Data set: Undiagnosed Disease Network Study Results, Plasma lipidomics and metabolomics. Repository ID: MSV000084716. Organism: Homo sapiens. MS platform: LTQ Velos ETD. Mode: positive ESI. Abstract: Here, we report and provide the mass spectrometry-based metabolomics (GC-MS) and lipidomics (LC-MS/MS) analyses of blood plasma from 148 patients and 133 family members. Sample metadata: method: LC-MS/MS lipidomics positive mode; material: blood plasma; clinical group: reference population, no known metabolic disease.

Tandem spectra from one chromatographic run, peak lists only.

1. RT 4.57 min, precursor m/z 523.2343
305.2580 4
323.2783 5
365.2238 5
419.2858 4
433.1151 5
435.3593 5
447.3891 14
463.4096 13
465.1620 100
487.3976 5
504.4209 10
505.3873 25

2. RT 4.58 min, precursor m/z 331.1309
83.0362 10
174.9704 70
181.0383 8
227.0981 10
231.0596 41
275.0647 100
313.1710 14
331.1286 21

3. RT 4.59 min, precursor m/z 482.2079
294.2178 6
295.2760 7
352.2515 4
421.3371 6
422.1850 5
423.1906 5
424.2920 4
447.3512 6
463.3729 13
464.3636 19
465.2219 100

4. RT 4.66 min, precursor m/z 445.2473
155.0009 5
183.1577 5
283.1650 5
297.2595 6
299.0875 5
339.6614 5
341.1678 5
368.2655 5
381.3580 8
385.2828 19
387.2499 5
399.3199 9
401.1998 5
409.4512 20
427.3078 100
428.3402 31
429.1796 20
436.8386 18

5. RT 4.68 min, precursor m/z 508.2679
113.0649 5
122.0234 100
122.9922 8
157.1248 5
320.2431 5
339.2592 5
378.2971 7
419.4659 9
445.4710 5
447.3616 9
448.4333 8
449.4090 5
463.3190 5
472.5412 5
473.3581 9
489.4443 21
490.3796 29
491.3903 22

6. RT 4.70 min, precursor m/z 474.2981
123.0738 8
157.1153 4
169.1392 5
227.0610 4
255.0988 5
385.1405 4
387.1746 19
397.2806 6
411.2279 8
414.2451 4
423.2958 5
429.3617 5
437.5036 5
438.4354 6
439.2598 33
455.3174 17
456.2980 25
457.2580 100

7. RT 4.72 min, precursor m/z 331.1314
83.0461 11
174.9943 66
180.9390 4
227.1256 7
231.0612 40
275.0302 100
313.1435 10

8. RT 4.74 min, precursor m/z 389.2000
332.1351 28
333.1370 100
389.1987 44

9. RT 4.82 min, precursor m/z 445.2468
255.2297 6
313.2487 6
325.3170 10
341.1998 7
371.3229 8
385.4188 16
387.2301 7
389.1507 9
399.3110 13
400.3411 8
401.4158 8
409.3143 28
410.3221 12
426.3816 11
427.3840 100
428.2983 55
429.1233 35
436.9239 16

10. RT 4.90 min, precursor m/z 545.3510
341.1962 14
415.2446 21
429.2761 12
455.3261 19
457.2319 12
468.3864 18
469.4388 12
471.2627 13
485.2523 32
486.5403 16
487.3634 19
501.3928 15
509.3889 18
510.2830 23
526.5041 29
527.3357 100
528.2721 71
545.3545 92

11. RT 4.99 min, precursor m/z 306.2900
99.1322 7
101.1309 4
125.1462 11
137.1287 5
141.1296 4
157.1349 6
169.1893 8
179.0757 5
207.1328 13
242.9780 20
246.2352 9
253.2953 5
255.1820 5
260.1407 5
270.1548 5
271.1478 11
288.1701 42
289.0824 100

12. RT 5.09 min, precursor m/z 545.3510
372.3761 12
403.1894 11
413.2279 12
415.2737 11
427.3361 15
457.1954 19
468.4013 21
469.3374 15
471.1154 12
485.1624 22
486.4705 13
487.2329 19
509.2345 14
510.4146 24
526.3619 16
527.3456 100
528.3868 69
545.3555 80

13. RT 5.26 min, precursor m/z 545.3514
278.0303 4
321.7580 7
365.7681 4
485.1863 4
487.2901 5
507.3434 5
510.3652 5
527.1969 19
528.1715 11
536.1667 100
536.8687 29

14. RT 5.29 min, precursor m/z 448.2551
97.0697 12
99.0632 15
113.0632 11
115.1515 14
123.1188 14
141.1821 12
157.1364 15
169.1124 22
318.2787 28
371.2030 11
385.3748 11
388.2379 12
403.2482 20
412.4074 16
413.2387 33
429.3859 42
430.3423 71
431.2139 100

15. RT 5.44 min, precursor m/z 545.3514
225.1907 7
253.2589 8
272.3197 10
283.2717 9
341.2879 12
415.3004 12
445.1905 14
455.5185 7
478.7168 9
485.3697 23
509.3953 9
510.3462 19
511.3997 7
526.6602 11
527.5496 100
528.5211 40
536.2476 20
536.8936 8

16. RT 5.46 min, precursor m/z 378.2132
97.1227 39
99.0930 63
111.0604 20
123.1558 21
125.0738 12
141.0964 26
157.1631 35
203.1197 9
231.0091 15
248.1896 38
262.2868 19
315.2563 13
318.1264 29
332.4095 11
343.2827 18
359.3307 28
360.2983 99
361.2826 100

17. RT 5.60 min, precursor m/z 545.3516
100.0756 4
272.2596 87
273.2628 100
274.2659 29

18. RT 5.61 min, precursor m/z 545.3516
272.2976 97
273.2755 100
274.2484 14

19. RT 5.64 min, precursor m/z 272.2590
100.0815 45
254.2694 42
255.2761 7
272.2627 100

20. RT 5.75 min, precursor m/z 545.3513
184.1895 20
185.1234 11
239.1739 12
266.1079 10
273.2791 62
274.3345 18
357.3294 12
415.3079 10
457.3762 17
485.3332 11
487.4078 21
499.4550 17
509.4190 25
510.3745 23
526.5263 23
527.3815 100
528.3779 53
536.1145 22

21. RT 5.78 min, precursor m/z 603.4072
133.0591 4
177.1688 5
277.2223 14
309.2202 4
321.2502 15
491.3477 25
515.4236 9
545.3884 100
559.4094 9
585.3516 4

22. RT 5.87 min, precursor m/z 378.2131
97.0816 31
101.0161 33
111.0269 24
113.1156 44
115.0920 47
123.1157 28
137.1113 13
140.9969 33
142.1211 18
157.1404 40
248.1609 24
262.2472 17
318.1499 30
320.2734 14
322.2158 17
343.2251 28
360.3090 86
361.1480 100

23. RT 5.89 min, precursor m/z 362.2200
97.1233 13
99.0800 20
101.1106 11
109.1109 6
111.1458 7
113.0448 14
115.0113 10
141.1655 6
157.0660 12
181.1235 7
215.2182 7
232.2057 5
285.2410 6
295.3261 4
302.2570 4
326.6800 5
327.3190 9
345.2848 100

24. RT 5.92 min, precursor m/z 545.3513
184.1465 15
195.0739 19
266.2198 19
283.2870 14
327.0392 14
355.2374 13
409.1678 14
415.3063 17
455.3696 17
471.2019 13
487.3680 15
499.3766 18
501.5636 25
510.4363 32
526.5118 62
527.4606 100
528.3654 80
536.2786 22

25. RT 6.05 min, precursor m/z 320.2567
157.1201 7
159.0762 8
263.0670 43
264.0804 100
285.1501 8
301.3564 5
302.3146 24
303.2660 36

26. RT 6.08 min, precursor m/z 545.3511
183.2062 10
184.1436 11
185.1277 11
197.1042 13
297.1793 11
298.1122 12
313.6684 9
427.3476 13
443.3234 10
457.1514 9
488.1762 14
499.4039 18
509.0838 15
510.4418 12
526.4099 100
527.4967 89
528.4114 37
536.4628 11

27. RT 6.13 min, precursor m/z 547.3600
240.8715 6
363.3832 7
409.0794 7
417.3110 19
431.3786 8
445.3647 6
451.2855 10
452.3864 11
459.2516 9
487.3890 13
488.4833 10
496.5112 8
511.4119 7
512.3121 13
515.3342 6
528.5466 20
529.4169 100
530.3463 47

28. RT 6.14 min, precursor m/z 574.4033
123.1267 8
277.2360 9
369.2979 8
444.2599 8
445.2653 13
481.0246 100
482.0348 12
487.4023 12
497.3127 11
511.3024 9
529.4403 8
538.3751 9
539.2959 60
542.5009 10
555.5176 29
556.5427 64
557.3914 96
565.6647 9

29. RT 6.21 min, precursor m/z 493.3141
123.0542 4
184.1256 4
249.2340 5
363.3149 8
379.3153 8
391.3876 6
393.2140 6
405.3592 7
419.3080 5
433.2871 23
435.3738 6
439.5107 5
447.4195 7
457.4002 18
475.4270 100
476.3131 8

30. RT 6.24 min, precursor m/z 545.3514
184.1022 34
253.1805 9
283.3545 8
345.0922 8
355.3568 8
415.1884 11
457.3971 18
469.4149 7
471.3280 10
483.4684 9
484.6981 8
485.3867 11
487.3944 18
509.5075 7
510.5051 13
526.7657 49
527.4283 100
528.4687 41

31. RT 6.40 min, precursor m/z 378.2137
97.0610 37
99.1278 51
101.1159 28
111.0736 24
113.1138 33
115.0747 44
123.0735 29
141.0628 26
157.1225 35
171.1814 15
248.2034 25
290.3141 15
315.1566 17
318.2154 28
343.1894 28
359.2321 42
360.3152 100
361.2178 75

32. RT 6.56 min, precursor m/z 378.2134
97.0241 23
99.0059 54
101.0720 22
111.1363 18
115.1118 36
141.1410 20
155.0741 12
157.1113 45
159.1966 13
195.1554 12
248.2808 28
289.3260 10
290.2486 13
318.2376 18
342.3669 15
343.2525 16
360.3434 100
361.2389 53

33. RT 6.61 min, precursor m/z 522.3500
184.0740 100
185.0776 38
186.0783 25

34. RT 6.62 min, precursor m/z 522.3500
184.0871 79
185.0631 34
186.0735 21
502.4183 4
503.4522 26
504.3924 100

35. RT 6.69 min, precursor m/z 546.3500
104.1072 41
105.1104 10
184.0740 100
185.0776 28
186.0784 13
527.3350 14
528.3370 9
546.3473 30

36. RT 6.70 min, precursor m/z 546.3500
184.0907 23
185.1067 7
527.4098 100
528.3849 28
529.4125 7

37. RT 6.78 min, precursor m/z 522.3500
104.1072 39
105.1105 12
184.0741 100
185.0777 32
186.0785 19
503.3347 10
504.3376 13
522.3475 46

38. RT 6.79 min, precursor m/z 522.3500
184.1975 36
185.1041 11
503.4748 100
504.2686 36

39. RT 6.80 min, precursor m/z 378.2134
99.0907 65
113.1165 21
115.1116 41
123.0418 20
139.1500 13
141.1427 28
151.1998 12
155.1585 18
157.0873 57
159.0549 12
248.1212 23
291.8790 14
318.2279 22
342.3935 17
343.2724 37
359.4103 46
360.3240 100
361.2049 89

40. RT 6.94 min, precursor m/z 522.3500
184.0549 23
185.0716 10
186.0363 5
502.5334 4
503.4001 35
504.3678 100

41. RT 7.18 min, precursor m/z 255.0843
123.0016 5
137.1137 4
167.1032 12
177.0843 4
181.2010 6
191.1390 4
195.1605 49
197.1642 8
199.0562 7
209.1861 21
213.0855 12
219.1277 21
223.2685 5
227.1747 4
236.2543 6
237.1558 100

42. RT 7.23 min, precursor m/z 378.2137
97.0845 26
99.0403 50
101.0810 14
111.1154 12
113.0855 21
115.0170 36
122.9982 27
141.1562 19
157.0518 47
195.0871 24
248.1242 20
289.3059 15
318.1722 20
342.4025 15
343.2616 22
359.3686 34
360.2932 99
361.2772 100

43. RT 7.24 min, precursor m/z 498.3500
104.1071 5
184.0740 100
185.0776 37
186.0783 26

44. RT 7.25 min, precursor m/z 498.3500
184.0872 98
185.0686 35
186.0642 13
479.4111 100
480.3837 55

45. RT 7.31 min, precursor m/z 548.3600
104.1071 46
105.1104 14
184.0739 100
185.0776 35
186.0783 22
530.3521 11
548.3617 47

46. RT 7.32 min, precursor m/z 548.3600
184.0494 28
185.0574 8
529.3789 100
530.3586 54

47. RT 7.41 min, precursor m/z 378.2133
97.0468 23
99.1285 34
111.0492 15
113.0466 18
115.0574 27
123.1068 21
141.0081 19
142.0965 13
157.0665 38
195.0844 36
248.2365 26
290.2042 9
318.1040 17
333.2289 10
343.2422 21
359.2920 19
360.3105 100
361.1613 80

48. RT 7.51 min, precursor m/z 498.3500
104.1072 39
105.1104 10
184.0740 100
185.0776 34
186.0783 18
479.3343 4
480.3362 6
498.3473 10

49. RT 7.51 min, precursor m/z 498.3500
104.1353 6
184.1085 24
185.0690 7
479.3632 100
480.2886 15

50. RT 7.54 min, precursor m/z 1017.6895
104.1072 16
184.0739 100
478.3311 5
496.3419 24
522.3577 5

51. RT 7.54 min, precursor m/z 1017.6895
478.3937 15
496.4124 99
504.4487 11
510.3950 9
522.4014 100
536.4236 7
625.5302 46
679.4924 9

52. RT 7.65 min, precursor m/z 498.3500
104.1072 44
105.1104 15
184.0740 100
185.0777 34
186.0783 24
480.3372 10
498.3475 23

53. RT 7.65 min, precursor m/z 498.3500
104.1400 9
105.1194 4
184.0565 37
185.0568 13
186.1166 5
478.5491 4
479.4304 100
480.4123 76

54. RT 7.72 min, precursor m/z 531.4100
104.1072 46
105.1104 12
184.0740 100
185.0776 35
186.0783 18
512.3940 9
513.3963 12
531.4066 44

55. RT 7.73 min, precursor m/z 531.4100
184.0791 24
185.0812 7
512.4408 100
513.4015 34

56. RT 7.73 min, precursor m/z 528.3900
104.1071 45
184.0739 100
510.3841 12
528.3947 48

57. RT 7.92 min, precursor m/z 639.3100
393.0876 5
394.0908 10
395.0929 7
526.1854 16
527.1882 31
582.2479 30
583.2510 100
639.3134 15

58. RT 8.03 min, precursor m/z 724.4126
581.5514 21
593.4587 48
594.4634 30
603.3902 30
620.3822 21
621.3697 26
638.3379 32
661.3794 21
663.4509 39
664.4402 44
665.4869 25
675.6028 30
689.5687 37
690.5413 34
692.3174 54
706.5493 94
707.6301 100
716.0928 31

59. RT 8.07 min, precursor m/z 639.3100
337.0241 4
338.0281 5
393.0866 5
394.0907 11
395.0919 8
526.1857 16
527.1887 33
582.2479 21
583.2514 100
639.3138 12

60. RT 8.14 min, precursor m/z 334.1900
97.0797 23
99.1344 13
101.0679 25
113.1292 22
115.0614 18
123.0680 11
149.0347 20
151.0847 10
157.0807 19
167.1125 9
169.0392 21
171.1798 16
204.1055 9
215.1241 18
273.9440 9
299.2369 17
316.2341 60
317.1686 100

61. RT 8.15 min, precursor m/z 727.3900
369.1831 7
557.2083 4
613.2704 34
669.3330 100
727.3879 37

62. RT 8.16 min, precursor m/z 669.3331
181.0266 22
245.0947 8
283.1105 13
313.1210 33
369.1837 100
557.2087 53
613.2714 79
669.3337 33

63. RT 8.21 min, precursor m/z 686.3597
92.9683 7
97.0649 8
158.9463 7
178.0840 7
184.0742 32
189.0327 11
205.9109 6
226.0635 8
230.0943 23
245.0951 19
289.9563 7
357.9434 6
386.2113 100
401.2100 66
403.0471 7
459.9514 7
528.5316 7
591.9304 7

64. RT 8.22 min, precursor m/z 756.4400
133.0866 13
177.1126 5
184.0737 5
369.1830 16
557.2086 7
613.2711 48
614.2723 7
669.3335 100
670.3386 16
756.4373 13

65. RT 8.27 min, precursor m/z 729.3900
669.3972 9
670.4279 65
671.4009 100

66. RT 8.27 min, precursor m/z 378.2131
98.9754 4
318.2114 100
319.1955 10
336.2220 25

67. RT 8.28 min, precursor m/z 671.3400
181.0269 7
283.1104 5
313.1206 10
314.1248 10
369.1838 37
370.1875 55
371.1899 26
557.2099 8
558.2114 32
559.2140 26
613.2699 10
614.2741 89
615.2777 100
671.3390 90

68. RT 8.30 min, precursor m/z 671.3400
369.2313 4
370.2335 6
558.2737 6
613.4333 13
614.3549 100
615.2371 62

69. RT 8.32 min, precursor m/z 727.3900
369.1846 6
557.2097 6
613.2719 36
652.1581 4
669.3335 100
727.3872 27

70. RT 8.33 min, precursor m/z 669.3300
181.0267 4
283.1106 4
313.1210 10
369.1837 54
557.2087 30
613.2712 100
669.3336 87

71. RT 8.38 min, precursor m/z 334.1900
97.0611 14
99.0756 12
100.9874 23
111.0934 10
113.0887 21
115.0901 34
123.0241 15
149.0486 15
151.0877 10
157.0773 13
169.0746 23
171.0939 32
215.1533 14
271.0809 15
273.9858 16
299.1998 16
316.1914 45
317.1296 100

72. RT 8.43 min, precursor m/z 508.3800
104.0897 100
184.1309 14
431.3421 8
449.4510 6
489.4554 18
490.4215 27
491.2883 7

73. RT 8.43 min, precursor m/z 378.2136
318.2116 100
319.1959 17
336.2223 24

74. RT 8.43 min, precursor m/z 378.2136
97.0788 23
99.0537 27
101.0632 13
111.1274 15
113.1139 13
115.0823 22
123.1350 17
141.0616 19
157.1118 21
159.1427 10
195.1610 16
248.1292 8
318.2033 100
319.1732 68
343.1082 14
359.3510 14
360.2654 44
361.1704 53
